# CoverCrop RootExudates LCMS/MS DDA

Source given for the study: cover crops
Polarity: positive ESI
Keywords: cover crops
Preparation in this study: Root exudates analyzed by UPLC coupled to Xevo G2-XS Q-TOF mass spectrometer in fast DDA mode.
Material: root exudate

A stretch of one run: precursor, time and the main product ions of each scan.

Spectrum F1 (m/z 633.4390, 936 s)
top (over 50%) at m/z 413.920, 485.354, 294.927, 495.449, 428.110.

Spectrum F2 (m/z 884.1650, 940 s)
low (up to 5%) at m/z 175.134, 775.098.
mid (5 to 20%) at m/z 799.221, 260.941, 312.262, 547.518, 874.834, 615.395, 839.631.
top (over 50%) at m/z 884.176.

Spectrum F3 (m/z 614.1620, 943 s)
mid (5 to 20%) at m/z 148.063, 227.232.
high (20 to 50%) at m/z 337.119, 357.073, 358.066, 133.080, 78.957, 178.116, 223.099, 420.041, 221.135, 228.047, 221.083, 484.287, 284.057, 497.244, 253.046, 356.082, 177.109, 223.085, 283.042, 345.837, 359.081, 597.224.
top (over 50%) at m/z 419.030, 133.088, 132.075, 495.785.

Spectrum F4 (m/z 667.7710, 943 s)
low (up to 5%) at m/z 398.863, 582.426, 373.080, 632.484, 135.081, 172.123, 457.397, 537.330, 553.969, 153.099, 249.186, 593.584, 439.319, 499.283.
top (over 50%) at m/z 667.780.

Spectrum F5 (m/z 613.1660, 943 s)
mid (5 to 20%) at m/z 417.036, 283.044, 281.053, 147.066, 148.065, 281.041, 357.169, 359.025, 133.088, 175.050, 439.053, 89.061, 266.997, 267.006, 236.153, 268.009, 269.999, 297.099.
high (20 to 50%) at m/z 356.071, 283.059, 221.085, 282.057, 359.064, 223.089, 613.169.
top (over 50%) at m/z 357.070, 358.067, 355.069.

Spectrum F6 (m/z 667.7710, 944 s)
top (over 50%) at m/z 655.564, 328.019, 522.301, 287.122, 327.215, 467.983, 623.197, 283.265.

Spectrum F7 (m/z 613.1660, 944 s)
low (up to 5%) at m/z 205.085, 418.041, 402.978, 328.970, 225.062, 282.057.
mid (5 to 20%) at m/z 223.087, 284.053, 281.057, 359.055, 282.046, 359.066, 287.818, 268.998, 415.257, 401.991, 283.060, 417.045, 374.101, 492.050, 281.046, 221.092, 358.088, 402.989.
high (20 to 50%) at m/z 358.065, 356.067, 355.069.
top (over 50%) at m/z 357.068.

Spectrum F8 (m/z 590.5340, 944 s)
high (20 to 50%) at m/z 250.908, 551.037, 277.929, 435.799, 447.304, 240.082, 556.218, 334.118, 423.191, 463.985.
top (over 50%) at m/z 156.144.

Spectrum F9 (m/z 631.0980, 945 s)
high (20 to 50%) at m/z 564.362, 589.557, 590.396, 603.393, 540.313, 173.028, 261.137, 590.966, 80.945, 107.964.
top (over 50%) at m/z 347.128.

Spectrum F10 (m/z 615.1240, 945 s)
mid (5 to 20%) at m/z 231.098, 403.993, 598.410, 224.084, 418.021.
high (20 to 50%) at m/z 356.070, 223.085, 355.077, 269.000, 404.970, 357.084, 570.465, 269.996, 271.004, 569.461, 569.850, 359.081, 419.036, 147.066, 360.064, 401.985, 222.080.
top (over 50%) at m/z 359.062, 357.071, 358.086, 358.070, 225.075, 133.091.

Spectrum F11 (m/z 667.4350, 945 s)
high (20 to 50%) at m/z 283.265, 417.094, 506.531, 625.957, 205.047, 408.905, 463.353.
top (over 50%) at m/z 393.288, 243.962.

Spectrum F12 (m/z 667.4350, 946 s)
high (20 to 50%) at m/z 106.963, 107.967, 203.187, 253.166, 302.058, 651.874.
top (over 50%) at m/z 626.511, 551.599, 626.135, 651.631, 577.245, 367.162, 605.441, 531.163, 537.321, 663.293.

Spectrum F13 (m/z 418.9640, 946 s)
low (up to 5%) at m/z 175.036, 376.272, 402.986, 263.124, 401.408, 269.121, 319.216.
mid (5 to 20%) at m/z 401.977, 149.032, 402.001, 105.079.
top (over 50%) at m/z 400.987.

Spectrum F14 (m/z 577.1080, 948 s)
low (up to 5%) at m/z 98.105, 221.208.
mid (5 to 20%) at m/z 267.010, 195.140, 326.979, 400.980, 222.095, 339.040, 148.064, 356.076, 400.995, 341.028, 440.962, 355.046, 401.987, 449.298, 147.068, 147.059, 425.339.
high (20 to 50%) at m/z 415.031, 221.086, 266.998, 281.051, 355.061.
top (over 50%) at m/z 355.078.

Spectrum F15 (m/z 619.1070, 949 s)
high (20 to 50%) at m/z 213.104, 296.904, 571.472, 285.031, 611.904, 247.092.
top (over 50%) at m/z 283.276, 227.169, 472.313, 520.270, 619.103, 492.491, 151.092.

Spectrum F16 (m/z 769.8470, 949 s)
low (up to 5%) at m/z 377.342, 395.964, 548.908, 461.324, 499.173, 607.222, 684.488.
mid (5 to 20%) at m/z 731.485, 501.002, 752.630.
top (over 50%) at m/z 769.852.

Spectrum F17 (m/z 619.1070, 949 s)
top (over 50%) at m/z 256.977, 131.076, 243.063, 273.072, 619.099, 575.202, 576.065, 148.072.

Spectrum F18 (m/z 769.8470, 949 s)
low (up to 5%) at m/z 118.971, 739.403, 489.002.
mid (5 to 20%) at m/z 582.981, 680.003, 723.619, 643.891, 288.131, 551.506, 576.990, 579.870, 615.172.
high (20 to 50%) at m/z 579.737.
top (over 50%) at m/z 769.858.

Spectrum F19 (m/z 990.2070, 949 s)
high (20 to 50%) at m/z 694.745.
top (over 50%) at m/z 672.109, 548.979, 752.932, 971.953, 451.934.

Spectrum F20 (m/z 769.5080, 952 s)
low (up to 5%) at m/z 511.322, 348.101.
mid (5 to 20%) at m/z 600.553.
top (over 50%) at m/z 769.516.

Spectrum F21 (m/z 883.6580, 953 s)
mid (5 to 20%) at m/z 591.380, 635.136, 781.210, 645.462, 173.125, 548.991, 593.984, 435.035, 533.183, 867.959, 503.120, 685.115, 358.959, 475.847, 539.136.
high (20 to 50%) at m/z 822.589.
top (over 50%) at m/z 883.651.

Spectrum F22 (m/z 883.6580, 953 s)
mid (5 to 20%) at m/z 715.067, 856.889, 698.004, 827.904, 474.313, 69.049, 653.403, 701.858, 259.059, 530.151, 795.630, 629.874, 239.236.
top (over 50%) at m/z 883.664.

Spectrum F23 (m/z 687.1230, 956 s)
low (up to 5%) at m/z 558.315, 293.972, 349.147, 253.034, 301.085.
mid (5 to 20%) at m/z 503.314, 316.160, 536.945.
top (over 50%) at m/z 687.128.

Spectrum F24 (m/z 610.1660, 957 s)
low (up to 5%) at m/z 477.167, 419.180, 479.938, 565.041, 296.113, 400.990, 416.040, 149.046, 222.076, 439.100, 582.333, 176.024, 281.291.
mid (5 to 20%) at m/z 147.064, 415.035, 221.079, 267.002, 282.051.
high (20 to 50%) at m/z 356.072, 221.090, 281.053.
top (over 50%) at m/z 355.072.

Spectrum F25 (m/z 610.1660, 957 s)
low (up to 5%) at m/z 207.035, 401.998, 147.069, 180.093, 326.979, 416.041, 268.004, 318.022, 282.051, 429.083, 323.770, 355.209, 424.191, 429.917, 147.061, 490.049.
mid (5 to 20%) at m/z 281.055, 221.098, 73.054, 133.091, 371.094, 267.004, 222.090, 415.044, 489.058.
high (20 to 50%) at m/z 356.079, 221.086.
top (over 50%) at m/z 355.073.

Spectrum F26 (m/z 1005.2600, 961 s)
mid (5 to 20%) at m/z 865.882, 375.112, 404.111, 337.247, 665.367, 747.200, 513.955.
top (over 50%) at m/z 1005.270.

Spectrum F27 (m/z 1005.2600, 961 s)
high (20 to 50%) at m/z 916.011, 959.474, 726.794, 789.513, 423.980.
top (over 50%) at m/z 904.948, 727.569, 653.696.

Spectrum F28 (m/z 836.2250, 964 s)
high (20 to 50%) at m/z 818.822, 358.076, 667.882, 447.117, 466.243, 297.092, 467.092, 796.552, 405.348, 434.077, 282.056, 283.049, 431.067, 431.087, 432.084, 602.423, 754.952, 341.003, 433.096, 820.186, 326.123, 518.955.
top (over 50%) at m/z 223.084, 395.110, 355.078, 357.067, 807.530, 221.086.

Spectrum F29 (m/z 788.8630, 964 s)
high (20 to 50%) at m/z 399.093, 565.097, 468.316, 630.972, 589.524, 595.096, 127.070, 705.245.
top (over 50%) at m/z 201.106, 788.858, 553.193.

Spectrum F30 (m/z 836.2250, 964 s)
mid (5 to 20%) at m/z 504.110, 372.095, 416.156, 640.284, 801.583, 285.065, 434.074, 447.121, 517.874, 524.338, 790.700, 836.224.
high (20 to 50%) at m/z 355.086, 357.069, 434.106, 282.053, 356.067, 200.955, 505.112, 215.167, 512.396, 219.104, 305.131, 359.063, 506.092, 769.566.
top (over 50%) at m/z 358.089.

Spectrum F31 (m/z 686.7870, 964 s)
low (up to 5%) at m/z 640.262, 230.253, 544.551, 606.527, 437.779, 227.201, 446.684, 104.105, 634.399, 458.494, 534.216, 618.982.
top (over 50%) at m/z 686.795.

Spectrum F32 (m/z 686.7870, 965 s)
top (over 50%) at m/z 209.139, 671.205, 502.029, 253.035, 604.970, 486.153, 598.585, 355.070, 489.946, 526.173, 607.049, 64.981, 389.250.

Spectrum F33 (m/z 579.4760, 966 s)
mid (5 to 20%) at m/z 217.079.
high (20 to 50%) at m/z 301.078, 229.043, 552.611, 153.038, 297.051, 453.348.
top (over 50%) at m/z 579.472.

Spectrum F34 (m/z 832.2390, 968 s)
low (up to 5%) at m/z 222.086, 431.110, 415.036, 577.133, 503.122, 578.133, 282.047, 429.094, 341.010, 208.032, 207.025, 222.800, 406.773.
mid (5 to 20%) at m/z 281.051, 356.068, 503.103, 221.089, 832.235, 504.110, 341.022, 282.055, 221.080, 356.084, 295.107, 430.101.
top (over 50%) at m/z 355.071.

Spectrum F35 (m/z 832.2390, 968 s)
low (up to 5%) at m/z 267.004, 341.023, 148.068, 357.079, 207.036, 430.088, 549.020, 430.107, 295.095, 370.132, 369.112, 589.882, 490.045.
mid (5 to 20%) at m/z 429.089, 356.080, 356.063, 503.113, 282.052, 504.125, 415.039.
high (20 to 50%) at m/z 221.083, 281.049, 832.244.
top (over 50%) at m/z 355.069.

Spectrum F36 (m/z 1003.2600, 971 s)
low (up to 5%) at m/z 671.836, 1001.553, 376.100, 511.896, 520.141, 530.005, 799.020, 341.014.
mid (5 to 20%) at m/z 764.492, 711.518.
top (over 50%) at m/z 1003.266.

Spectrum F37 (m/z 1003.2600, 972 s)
top (over 50%) at m/z 283.046, 811.555, 679.304, 899.905, 611.306, 448.131, 726.648, 296.110, 433.096, 749.929, 529.117, 579.326, 664.879, 341.744.

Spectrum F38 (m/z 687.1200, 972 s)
low (up to 5%) at m/z 175.028, 503.312.
mid (5 to 20%) at m/z 503.297, 236.965, 517.967, 604.901, 341.001, 628.565, 546.495.
top (over 50%) at m/z 687.119.

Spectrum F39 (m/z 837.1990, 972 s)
low (up to 5%) at m/z 346.013, 643.063, 80.954, 743.489, 356.911, 411.876, 358.073, 430.103, 551.985, 357.072, 358.055.
mid (5 to 20%) at m/z 283.051.
top (over 50%) at m/z 837.199.

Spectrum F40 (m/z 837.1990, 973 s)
low (up to 5%) at m/z 591.280, 359.073, 410.226, 429.086, 778.261, 221.077, 225.091, 267.052, 423.138, 505.109, 756.888, 417.034, 714.913, 824.593, 281.042, 283.258, 357.065, 358.060, 360.079, 522.968, 686.649.
mid (5 to 20%) at m/z 283.055.
top (over 50%) at m/z 837.195.

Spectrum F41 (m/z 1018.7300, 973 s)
mid (5 to 20%) at m/z 928.120, 247.178, 709.509, 485.339, 849.698, 145.067, 65.012, 462.057, 695.250, 713.083.
high (20 to 50%) at m/z 829.192, 974.971.
top (over 50%) at m/z 1018.718.

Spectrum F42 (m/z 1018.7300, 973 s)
high (20 to 50%) at m/z 477.977, 839.627.
top (over 50%) at m/z 664.368, 1018.730.

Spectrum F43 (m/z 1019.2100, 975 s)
mid (5 to 20%) at m/z 649.909, 281.242, 799.934, 521.812, 782.831, 578.892, 849.925, 370.013, 505.113, 859.546, 859.758.
top (over 50%) at m/z 1019.220.

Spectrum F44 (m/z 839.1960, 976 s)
low (up to 5%) at m/z 223.077, 398.251, 823.231, 355.080, 157.130, 224.076, 704.626.
mid (5 to 20%) at m/z 822.702, 802.490.
top (over 50%) at m/z 839.190.

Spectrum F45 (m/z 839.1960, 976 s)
low (up to 5%) at m/z 432.079, 615.898, 83.091, 793.178, 563.105, 243.179, 659.091, 799.001, 185.114, 441.148, 285.045, 623.491, 689.072, 798.683.
top (over 50%) at m/z 839.202.

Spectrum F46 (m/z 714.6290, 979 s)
high (20 to 50%) at m/z 503.298, 357.073, 585.069, 686.785, 686.471, 179.182, 624.054, 687.114, 386.069, 687.433.
top (over 50%) at m/z 705.979, 675.528, 584.898.

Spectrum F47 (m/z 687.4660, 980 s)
low (up to 5%) at m/z 394.118, 411.305, 652.287, 602.238.
mid (5 to 20%) at m/z 325.978, 472.985, 546.385, 521.823, 382.031, 509.434, 64.979, 587.442.
top (over 50%) at m/z 687.468.

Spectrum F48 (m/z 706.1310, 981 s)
mid (5 to 20%) at m/z 385.034, 323.067, 417.088, 661.331, 237.017, 420.207, 585.993, 604.964, 445.896.
high (20 to 50%) at m/z 107.967, 502.861, 321.990.
top (over 50%) at m/z 706.137.

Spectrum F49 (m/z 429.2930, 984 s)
high (20 to 50%) at m/z 229.092.
top (over 50%) at m/z 171.124.

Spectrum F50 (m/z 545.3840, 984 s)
high (20 to 50%) at m/z 516.280, 517.297, 161.017, 490.146.
top (over 50%) at m/z 357.096, 168.011.

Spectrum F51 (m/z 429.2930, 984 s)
high (20 to 50%) at m/z 197.020, 259.094, 197.147, 389.179, 218.916.
top (over 50%) at m/z 90.982, 123.941, 158.956.
